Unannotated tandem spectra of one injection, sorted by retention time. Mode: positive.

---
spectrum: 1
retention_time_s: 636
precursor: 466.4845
mass_to_charge: [464.512, 164.797, 243.946, 294.937, 222.889, 210.095, 456.853, 226.958, 352.807, 353.797, 395.281, 386.981, 265.971, 184.889, 244.833]
i: [999, 954, 745, 730, 686, 671, 671, 596, 596, 596, 596, 581, 567, 522, 522]

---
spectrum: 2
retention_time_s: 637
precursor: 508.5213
mass_to_charge: [256.266, 506.561, 284.291, 270.315, 371.162, 158.964, 137.139, 325.323, 273.337, 357.343, 222.150, 302.871, 188.107, 336.814, 369.402, 102.094, 306.880, 192.171]
i: [999, 753, 646, 362, 348, 274, 269, 251, 242, 242, 237, 232, 228, 228, 228, 218, 209, 204]

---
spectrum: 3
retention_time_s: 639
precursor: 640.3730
mass_to_charge: [226.949, 636.880, 173.156, 362.923, 571.052, 638.363, 637.969, 283.261, 386.187, 175.939, 255.293, 515.897, 633.042, 507.135, 629.443, 638.460, 363.945, 417.308]
i: [999, 858, 822, 822, 811, 799, 740, 693, 682, 611, 611, 599, 599, 576, 576, 576, 553, 553]

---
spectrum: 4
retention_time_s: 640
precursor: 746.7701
mass_to_charge: [709.380, 710.384, 711.379, 693.350, 226.955, 654.312, 709.527, 653.320, 709.022, 242.927, 369.838, 694.351, 362.930, 465.293, 526.053, 494.565, 695.353, 710.159]
i: [999, 258, 115, 39, 24, 18, 18, 17, 15, 14, 12, 12, 11, 11, 11, 11, 11, 10]

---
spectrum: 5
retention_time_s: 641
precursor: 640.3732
mass_to_charge: [226.956, 638.466, 362.923, 158.963, 637.970, 638.660, 472.900, 272.200, 637.384, 507.142, 364.925, 284.268, 629.957, 301.695, 470.942, 301.208, 555.384, 583.883]
i: [999, 508, 371, 329, 320, 320, 278, 265, 256, 243, 235, 226, 222, 218, 213, 205, 201, 201]

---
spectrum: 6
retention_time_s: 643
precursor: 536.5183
mass_to_charge: [284.291, 533.584, 268.300, 469.323, 252.879, 293.126, 534.600, 182.895, 520.609, 479.457, 219.012, 495.307, 352.809, 172.169, 520.572, 200.953, 226.957, 533.437]
i: [999, 695, 656, 549, 519, 509, 509, 500, 500, 480, 470, 470, 461, 451, 441, 431, 431, 431]

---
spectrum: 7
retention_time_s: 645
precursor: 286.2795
mass_to_charge: [284.300, 218.916, 155.036, 268.292, 265.995, 269.316, 161.105, 242.227]
i: [999, 466, 447, 438, 400, 381, 342, 333]

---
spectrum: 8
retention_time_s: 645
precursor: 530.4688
mass_to_charge: [226.953, 465.214, 362.930, 158.965, 528.551, 386.318, 123.120, 430.928, 527.148, 228.975, 168.074, 396.344, 259.910, 429.170, 469.300, 527.532, 487.392, 501.511]
i: [999, 348, 307, 245, 232, 220, 199, 199, 199, 191, 182, 178, 162, 162, 162, 162, 158, 158]

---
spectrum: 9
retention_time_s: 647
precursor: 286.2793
mass_to_charge: [284.295, 284.335, 268.301, 268.323, 246.969, 125.132, 221.153, 248.121, 243.889, 192.873, 187.183, 215.887, 271.203, 218.850, 217.129, 184.895, 192.058, 233.893]
i: [999, 464, 387, 354, 348, 335, 290, 290, 284, 277, 258, 258, 251, 245, 238, 232, 232, 232]

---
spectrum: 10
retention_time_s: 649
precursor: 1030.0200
mass_to_charge: [494.568, 495.567, 522.595, 226.951, 430.914, 523.597, 496.564, 381.303, 959.443, 363.902, 228.958, 580.325, 862.934, 158.969, 352.825, 320.859, 963.361, 714.759]
i: [999, 653, 221, 218, 171, 137, 136, 82, 81, 76, 75, 70, 69, 67, 67, 66, 66, 64]

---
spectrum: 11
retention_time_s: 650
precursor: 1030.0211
mass_to_charge: [494.565, 495.564, 226.954, 522.593, 496.575, 456.842, 524.603, 158.963, 822.877, 344.203, 523.591, 524.833, 486.788, 327.235, 362.926, 997.593, 492.287, 1027.728]
i: [999, 317, 229, 215, 212, 107, 107, 102, 97, 87, 87, 85, 76, 73, 72, 69, 67, 67]

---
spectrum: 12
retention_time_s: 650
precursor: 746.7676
mass_to_charge: [709.381, 710.384, 711.378, 693.355, 494.568, 226.951, 709.473, 158.967, 710.512, 387.201, 653.320, 691.594, 626.296, 442.306, 294.940, 695.383, 233.224, 556.312]
i: [999, 343, 160, 104, 42, 36, 32, 31, 28, 27, 26, 21, 20, 20, 20, 20, 19, 19]

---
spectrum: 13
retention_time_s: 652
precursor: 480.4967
mass_to_charge: [478.539, 371.163, 292.988, 227.237, 256.298, 254.288, 240.279, 465.479, 477.479, 226.952, 423.237, 478.570, 189.100, 442.318, 244.934, 450.249, 348.154, 324.359]
i: [999, 903, 862, 780, 780, 766, 712, 712, 712, 698, 684, 684, 643, 643, 629, 629, 616, 588]

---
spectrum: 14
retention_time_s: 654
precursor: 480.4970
mass_to_charge: [226.954, 443.309, 441.289, 478.497, 478.331, 477.393, 258.295, 256.309, 309.114, 324.198, 186.151, 227.951, 478.441, 184.891, 99.080, 353.088, 381.316, 442.797]
i: [999, 898, 842, 820, 797, 752, 617, 606, 606, 606, 584, 584, 584, 573, 561, 561, 550, 550]

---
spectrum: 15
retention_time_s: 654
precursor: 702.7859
mass_to_charge: [430.915, 226.951, 158.965, 362.931, 498.904, 566.892, 345.127, 282.249, 355.147, 462.316, 634.877, 228.953, 277.194, 535.573, 567.892, 431.365, 547.102, 227.960]
i: [999, 865, 451, 191, 185, 138, 130, 123, 117, 117, 111, 106, 106, 106, 104, 102, 102, 100]

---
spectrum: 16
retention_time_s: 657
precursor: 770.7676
mass_to_charge: [226.952, 430.911, 566.893, 158.962, 498.904, 362.924, 634.805, 702.865, 635.898, 488.871, 197.004, 226.873, 292.969, 434.063, 231.955, 630.881, 177.956, 252.873]
i: [999, 383, 270, 264, 215, 166, 147, 128, 116, 101, 99, 99, 95, 92, 85, 83, 82, 82]

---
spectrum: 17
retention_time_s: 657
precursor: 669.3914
mass_to_charge: [226.952, 362.931, 430.913, 667.129, 666.749, 666.970, 666.690, 665.381, 284.271, 510.798, 254.264, 555.350, 635.327, 574.152, 561.525, 252.961, 283.265, 267.115]
i: [999, 692, 382, 287, 271, 244, 236, 220, 208, 205, 201, 193, 193, 189, 185, 181, 181, 177]

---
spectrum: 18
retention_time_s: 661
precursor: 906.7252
mass_to_charge: [226.952, 702.868, 566.885, 362.931, 368.381, 770.853, 430.913, 498.900, 703.867, 838.821, 903.550, 363.919, 407.203, 473.233, 284.906, 369.390, 518.822, 699.693]
i: [999, 250, 239, 229, 192, 189, 187, 162, 137, 127, 117, 110, 110, 108, 102, 100, 100, 100]

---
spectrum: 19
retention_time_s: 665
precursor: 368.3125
mass_to_charge: [282.316, 326.342, 327.345, 283.319, 281.750, 194.045, 269.298, 252.877, 353.370, 184.887, 292.261, 352.357, 110.868, 301.011, 308.332, 325.329, 342.325, 350.328]
i: [999, 731, 187, 166, 141, 123, 100, 98, 98, 96, 93, 91, 89, 89, 86, 86, 86, 86]

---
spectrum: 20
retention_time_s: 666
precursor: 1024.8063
mass_to_charge: [494.563, 495.570, 226.952, 522.594, 362.922, 430.905, 802.995, 300.790, 986.922, 496.569, 174.937, 982.732, 745.507, 484.476, 550.759, 787.423, 960.310, 986.629]
i: [999, 445, 374, 202, 181, 113, 106, 99, 99, 97, 96, 90, 85, 83, 83, 83, 81, 81]

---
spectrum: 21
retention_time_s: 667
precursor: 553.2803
mass_to_charge: [497.281, 498.283, 551.624, 508.543, 550.631, 226.955, 298.919, 497.342, 507.561, 282.306, 127.039, 464.523, 166.047, 455.325, 270.282, 324.114, 336.924, 551.690]
i: [999, 435, 217, 173, 156, 135, 107, 85, 85, 84, 82, 79, 77, 77, 74, 71, 71, 69]

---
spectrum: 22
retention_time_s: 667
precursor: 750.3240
mass_to_charge: [709.378, 710.380, 711.381, 712.380, 746.838, 226.951, 747.841, 693.350, 746.754, 447.896, 495.571, 705.474, 694.345, 747.540, 555.862, 707.526, 710.510, 106.955]
i: [999, 681, 537, 148, 130, 124, 97, 75, 72, 65, 56, 53, 52, 52, 48, 48, 48, 47]

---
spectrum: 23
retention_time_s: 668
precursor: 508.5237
mass_to_charge: [506.567, 371.164, 506.255, 149.056, 97.099, 226.965, 369.889, 247.151, 490.538, 372.163, 242.254, 256.283, 392.337, 258.311, 310.098, 324.908, 469.328, 270.319]
i: [999, 551, 535, 480, 448, 433, 425, 393, 386, 378, 362, 338, 330, 323, 323, 323, 323, 315]

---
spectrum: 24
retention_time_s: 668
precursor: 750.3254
mass_to_charge: [709.382, 711.383, 710.386, 747.854, 746.857, 712.385, 226.951, 158.969, 695.337, 495.568, 498.901, 200.954, 311.944, 507.527, 693.352, 262.153, 709.520, 669.463]
i: [999, 385, 283, 165, 121, 115, 97, 57, 54, 48, 46, 44, 43, 43, 42, 40, 39, 38]

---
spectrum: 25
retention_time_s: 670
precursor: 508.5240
mass_to_charge: [226.948, 256.263, 506.565, 237.152, 469.319, 441.309, 155.184, 490.713, 146.039, 441.149, 504.501, 505.825, 172.862, 268.307, 459.232, 488.142, 326.880, 228.225]
i: [999, 700, 700, 598, 543, 495, 456, 456, 448, 448, 448, 448, 440, 409, 409, 401, 393, 385]

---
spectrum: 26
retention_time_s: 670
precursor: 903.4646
mass_to_charge: [226.952, 362.922, 634.881, 158.964, 575.254, 702.875, 430.916, 661.299, 294.935, 566.877, 515.244, 363.927, 900.628, 498.886, 567.005, 627.234, 816.100, 352.927]
i: [999, 259, 228, 188, 166, 162, 159, 135, 81, 81, 77, 75, 72, 68, 68, 68, 68, 67]

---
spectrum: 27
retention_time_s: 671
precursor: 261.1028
mass_to_charge: [259.285, 188.982, 259.026, 134.842, 190.980, 259.104, 162.195, 259.138, 147.084, 257.767]
i: [999, 891, 796, 648, 648, 648, 621, 621, 580, 472]

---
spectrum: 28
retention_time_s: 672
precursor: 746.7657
mass_to_charge: [709.381, 710.385, 158.973, 743.576, 711.380, 608.894, 744.816, 744.352, 226.954, 320.867, 452.349, 515.907, 200.948, 669.466, 695.326, 388.851, 653.306, 495.604]
i: [999, 527, 156, 121, 116, 108, 108, 104, 97, 91, 87, 85, 79, 79, 76, 74, 74, 73]

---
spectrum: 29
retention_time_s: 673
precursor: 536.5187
mass_to_charge: [534.564, 265.964, 534.340, 533.840, 284.298, 471.798, 492.551, 238.885, 437.218, 257.274, 532.567, 198.234, 506.798, 513.625, 221.137, 326.345, 196.986, 319.199]
i: [999, 588, 569, 445, 430, 341, 311, 272, 272, 267, 262, 257, 252, 252, 247, 242, 237, 232]

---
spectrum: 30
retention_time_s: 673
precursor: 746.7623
mass_to_charge: [709.380, 710.380, 744.836, 742.484, 371.174, 320.861, 200.954, 711.372, 226.951, 494.573, 676.877, 743.649, 227.959, 743.516, 158.960, 362.921, 378.912, 693.462]
i: [999, 398, 212, 194, 152, 150, 148, 140, 136, 118, 104, 102, 100, 100, 96, 94, 94, 94]

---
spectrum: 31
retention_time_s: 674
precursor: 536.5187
mass_to_charge: [284.294, 534.584, 211.062, 369.193, 254.293, 268.301, 281.301, 533.369, 275.108, 275.131, 364.915, 251.169, 203.112, 422.321, 135.049, 205.850, 408.459, 533.336]
i: [999, 644, 459, 422, 407, 407, 392, 370, 363, 355, 355, 348, 340, 340, 333, 333, 333, 333]

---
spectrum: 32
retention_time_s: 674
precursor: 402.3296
mass_to_charge: [150.091, 191.855, 133.091, 134.015, 265.967, 332.194, 132.078, 218.146, 318.178, 334.192, 117.057, 303.237, 400.328, 400.268]
i: [999, 215, 202, 202, 185, 185, 181, 172, 164, 164, 159, 159, 159, 138]

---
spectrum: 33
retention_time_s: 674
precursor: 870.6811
mass_to_charge: [226.950, 158.963, 430.915, 566.884, 294.942, 498.925, 770.858, 362.926, 398.864, 498.894, 386.216, 300.892, 729.535, 868.579, 159.974, 693.465, 729.777, 462.885]
i: [999, 392, 269, 267, 208, 208, 166, 152, 143, 134, 125, 121, 116, 112, 110, 103, 103, 101]

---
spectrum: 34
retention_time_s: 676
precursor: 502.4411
mass_to_charge: [500.521, 226.951, 227.953, 252.879, 162.019, 367.186, 228.961, 362.923, 464.201, 216.917, 263.125, 243.118, 158.965, 182.922, 207.127, 369.195, 437.227, 320.861]
i: [999, 926, 385, 317, 249, 249, 239, 229, 224, 219, 219, 214, 210, 205, 200, 200, 200, 195]

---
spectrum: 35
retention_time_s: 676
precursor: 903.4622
mass_to_charge: [226.952, 498.897, 362.926, 430.913, 158.960, 575.269, 294.937, 702.858, 566.895, 770.843, 770.894, 634.885, 455.315, 576.266, 515.242, 702.917, 363.144, 532.244]
i: [999, 369, 279, 245, 228, 197, 186, 186, 163, 151, 151, 149, 128, 128, 124, 121, 119, 117]

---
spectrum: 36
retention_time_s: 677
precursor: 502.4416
mass_to_charge: [226.954, 320.864, 500.525, 227.952, 437.249, 362.928, 366.905, 256.299, 237.050, 499.350, 490.668, 343.192, 158.959, 500.324, 432.448, 500.805, 487.495, 91.909]
i: [999, 922, 857, 693, 442, 420, 338, 333, 316, 316, 306, 289, 273, 273, 267, 267, 262, 257]

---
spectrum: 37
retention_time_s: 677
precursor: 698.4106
mass_to_charge: [226.951, 430.916, 362.926, 566.879, 498.899, 311.298, 670.192, 422.888, 300.169, 395.909, 696.656, 694.444, 696.407, 183.097, 556.867, 497.906, 446.884, 277.166]
i: [999, 511, 258, 252, 163, 145, 145, 138, 112, 112, 110, 108, 108, 106, 106, 100, 98, 96]

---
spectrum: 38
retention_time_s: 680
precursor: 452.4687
mass_to_charge: [183.097, 291.268, 449.354, 261.027, 158.003, 271.321, 337.262, 384.376, 180.108, 402.197, 371.172, 292.275, 397.462, 372.212, 343.130, 320.390, 423.999, 450.258]
i: [999, 850, 478, 397, 354, 310, 310, 285, 273, 273, 267, 261, 261, 254, 242, 223, 223, 217]

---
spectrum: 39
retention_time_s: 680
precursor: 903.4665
mass_to_charge: [226.954, 362.928, 634.875, 498.897, 522.586, 770.856, 575.269, 566.901, 661.304, 158.966, 702.882, 430.926, 662.304, 364.896, 481.579, 635.903, 161.130, 216.921]
i: [999, 407, 311, 241, 234, 228, 209, 192, 187, 166, 158, 140, 128, 96, 96, 96, 94, 94]

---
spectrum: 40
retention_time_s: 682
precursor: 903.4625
mass_to_charge: [226.953, 362.925, 430.912, 770.858, 702.872, 634.875, 767.076, 233.036, 158.964, 192.100, 425.470, 294.944, 576.275, 662.306, 547.284, 227.948, 517.246, 460.237]
i: [999, 414, 310, 213, 184, 177, 158, 139, 137, 132, 120, 115, 115, 115, 113, 109, 107, 105]

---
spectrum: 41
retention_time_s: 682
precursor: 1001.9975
mass_to_charge: [522.597, 523.596, 494.569, 226.951, 999.712, 520.590, 702.867, 480.508, 320.869, 430.964, 566.865, 301.219, 178.131, 481.531, 345.204, 621.267, 430.903, 524.605]
i: [999, 403, 291, 237, 166, 142, 142, 140, 136, 123, 114, 112, 108, 106, 102, 99, 97, 95]

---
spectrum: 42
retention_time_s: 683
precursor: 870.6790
mass_to_charge: [226.953, 867.561, 430.911, 593.273, 702.851, 362.933, 870.682, 535.272, 866.618, 566.876, 634.877, 362.906, 734.784, 158.961, 584.536, 320.864, 423.330, 460.963]
i: [999, 241, 209, 172, 168, 150, 136, 134, 128, 115, 115, 113, 105, 103, 89, 87, 87, 87]

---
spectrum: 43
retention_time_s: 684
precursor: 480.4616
mass_to_charge: [256.261, 228.231, 284.298, 477.204, 279.113, 300.889, 301.207, 366.903, 276.947, 413.259, 274.722, 437.322, 158.962, 239.146, 478.480, 184.167, 258.267, 326.345]
i: [999, 851, 520, 392, 364, 344, 344, 338, 331, 331, 324, 324, 317, 317, 317, 311, 311, 304]

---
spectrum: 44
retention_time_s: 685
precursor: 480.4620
mass_to_charge: [256.260, 478.497, 284.291, 228.234, 226.945, 257.269, 351.708, 194.051, 242.278, 477.505, 478.296, 242.241, 97.105, 207.058, 443.341, 477.394, 420.322, 440.137]
i: [999, 609, 461, 416, 406, 375, 314, 259, 259, 259, 254, 243, 238, 228, 228, 228, 223, 223]

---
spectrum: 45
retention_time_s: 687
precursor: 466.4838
mass_to_charge: [226.949, 464.518, 463.292, 362.927, 111.119, 463.775, 355.183, 356.317, 430.967, 463.380, 352.804, 373.682, 463.449, 254.289, 265.961, 383.318, 402.231, 358.065]
i: [999, 506, 432, 390, 384, 347, 341, 335, 317, 317, 311, 311, 305, 274, 274, 274, 274, 268]

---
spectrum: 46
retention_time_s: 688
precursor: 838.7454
mass_to_charge: [226.951, 702.863, 430.912, 566.885, 362.925, 294.937, 498.902, 634.867, 158.965, 567.904, 770.868, 703.866, 836.636, 585.445, 540.910, 704.865, 836.448, 744.872]
i: [999, 463, 456, 448, 183, 163, 142, 124, 101, 96, 94, 92, 90, 87, 84, 80, 79, 78]

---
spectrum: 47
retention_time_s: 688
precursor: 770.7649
mass_to_charge: [226.951, 362.924, 498.898, 158.964, 634.870, 566.892, 430.916, 567.884, 499.910, 359.279, 111.943, 361.947, 506.476, 705.658, 416.276, 191.022, 411.168, 417.357]
i: [999, 400, 364, 292, 287, 240, 226, 138, 92, 85, 78, 78, 72, 71, 69, 68, 68, 68]

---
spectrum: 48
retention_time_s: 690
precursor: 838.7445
mass_to_charge: [226.951, 566.888, 702.859, 634.875, 158.964, 430.912, 362.926, 498.899, 770.858, 294.942, 704.862, 703.872, 514.860, 701.370, 769.416, 432.929, 738.767, 147.005]
i: [999, 378, 263, 244, 188, 175, 167, 143, 141, 103, 103, 68, 65, 64, 57, 56, 56, 55]

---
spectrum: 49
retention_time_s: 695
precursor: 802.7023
mass_to_charge: [226.950, 498.898, 430.908, 362.924, 522.615, 431.917, 702.854, 566.926, 566.876, 634.881, 149.062, 292.152, 158.965, 437.793, 783.735, 413.345, 445.286, 800.785]
i: [999, 469, 283, 245, 184, 163, 148, 137, 127, 122, 118, 118, 112, 112, 110, 108, 108, 101]

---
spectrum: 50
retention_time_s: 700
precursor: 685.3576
mass_to_charge: [226.954, 430.928, 654.895, 233.173, 293.131, 378.911, 463.794, 683.436, 201.129, 217.088, 146.123, 372.174, 265.965, 683.114, 376.270, 682.580, 683.505, 649.482]
i: [999, 345, 339, 333, 327, 321, 315, 315, 309, 303, 291, 279, 272, 272, 266, 266, 266, 260]

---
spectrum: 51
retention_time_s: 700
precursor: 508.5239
mass_to_charge: [256.301, 371.160, 506.564, 440.168, 256.258, 437.234, 361.665, 293.185, 339.898, 270.279, 257.257, 270.318, 184.893, 312.331, 505.248, 506.523, 301.158, 372.161]
i: [999, 892, 856, 832, 773, 761, 642, 618, 618, 606, 559, 547, 500, 500, 500, 500, 487, 475]

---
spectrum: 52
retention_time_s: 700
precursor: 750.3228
mass_to_charge: [709.383, 710.382, 711.379, 712.383, 746.850, 747.848, 362.929, 226.954, 713.397, 685.449, 180.961, 158.970, 242.928, 680.023, 132.984, 134.997, 711.664, 404.956]
i: [999, 430, 425, 297, 273, 187, 156, 138, 93, 91, 90, 87, 81, 79, 78, 78, 73, 72]

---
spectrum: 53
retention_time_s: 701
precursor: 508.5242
mass_to_charge: [466.502, 371.166, 270.320, 372.169, 226.949, 506.569, 505.548, 144.086, 195.853, 469.344, 271.165, 256.297, 505.312, 102.088, 270.981, 441.151, 240.273, 256.269]
i: [999, 836, 815, 744, 693, 591, 581, 550, 540, 530, 520, 500, 479, 448, 448, 438, 428, 428]

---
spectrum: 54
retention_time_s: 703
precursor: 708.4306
mass_to_charge: [663.453, 495.268, 664.457, 551.333, 496.270, 439.203, 607.390, 552.334, 665.457, 497.268, 226.951, 666.461, 371.162, 383.140, 704.412, 430.915, 609.400, 608.394]
i: [999, 599, 513, 506, 421, 302, 271, 188, 110, 98, 97, 94, 89, 76, 74, 60, 59, 55]

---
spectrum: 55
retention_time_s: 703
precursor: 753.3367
mass_to_charge: [685.434, 711.384, 710.391, 686.439, 709.379, 749.501, 712.368, 158.967, 226.951, 687.426, 710.445, 705.487, 493.362, 749.619, 419.259, 479.280, 311.157, 335.054]
i: [999, 502, 483, 482, 437, 150, 129, 125, 115, 101, 101, 98, 93, 76, 74, 71, 70, 70]

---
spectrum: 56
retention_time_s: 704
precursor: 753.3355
mass_to_charge: [685.433, 686.441, 711.380, 709.383, 710.386, 687.441, 712.374, 694.358, 514.873, 226.951, 693.354, 274.988, 733.815, 688.438, 158.966, 619.536, 664.507, 360.024]
i: [999, 537, 254, 216, 132, 125, 119, 63, 47, 46, 46, 45, 45, 43, 42, 41, 41, 38]

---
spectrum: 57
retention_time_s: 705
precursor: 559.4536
mass_to_charge: [226.948, 494.202, 157.101, 216.926, 218.921, 400.725, 525.863, 557.474, 556.501, 557.399, 352.888, 200.948, 344.916, 482.351, 526.306, 293.123, 352.803, 472.343]
i: [999, 732, 666, 626, 613, 599, 586, 573, 533, 533, 519, 506, 506, 506, 506, 493, 493, 479]

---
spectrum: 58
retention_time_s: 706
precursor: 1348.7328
mass_to_charge: [685.430, 686.436, 687.444, 688.452, 566.896, 430.918, 498.900, 703.453, 597.006, 676.761, 974.828, 726.460, 369.047, 625.689, 689.446, 551.321, 546.435, 260.936]
i: [999, 489, 96, 41, 35, 32, 27, 27, 26, 25, 25, 25, 23, 23, 23, 23, 22, 22]

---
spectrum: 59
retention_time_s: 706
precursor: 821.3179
mass_to_charge: [685.435, 686.440, 226.953, 687.440, 158.961, 163.120, 430.912, 412.865, 524.809, 133.080, 522.259, 688.445, 164.144, 350.810, 373.171, 158.103, 653.513, 747.576]
i: [999, 427, 295, 178, 160, 129, 127, 105, 92, 87, 87, 87, 85, 85, 85, 84, 84, 84]

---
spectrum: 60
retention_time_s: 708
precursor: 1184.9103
mass_to_charge: [522.596, 523.599, 226.953, 430.912, 524.606, 520.570, 297.957, 158.966, 379.921, 263.137, 411.157, 611.796, 469.937, 559.529, 227.954, 336.921, 772.515, 719.871]
i: [999, 369, 201, 163, 156, 115, 96, 93, 91, 89, 82, 82, 80, 77, 75, 75, 75, 73]

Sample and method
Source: Cyanobacteria
Mass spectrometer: maXis
Preparation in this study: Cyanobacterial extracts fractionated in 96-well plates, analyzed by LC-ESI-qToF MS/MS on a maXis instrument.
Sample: method: LC-ESI-qToF MS/MS, maXis
Data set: Cyanobacteria
Repository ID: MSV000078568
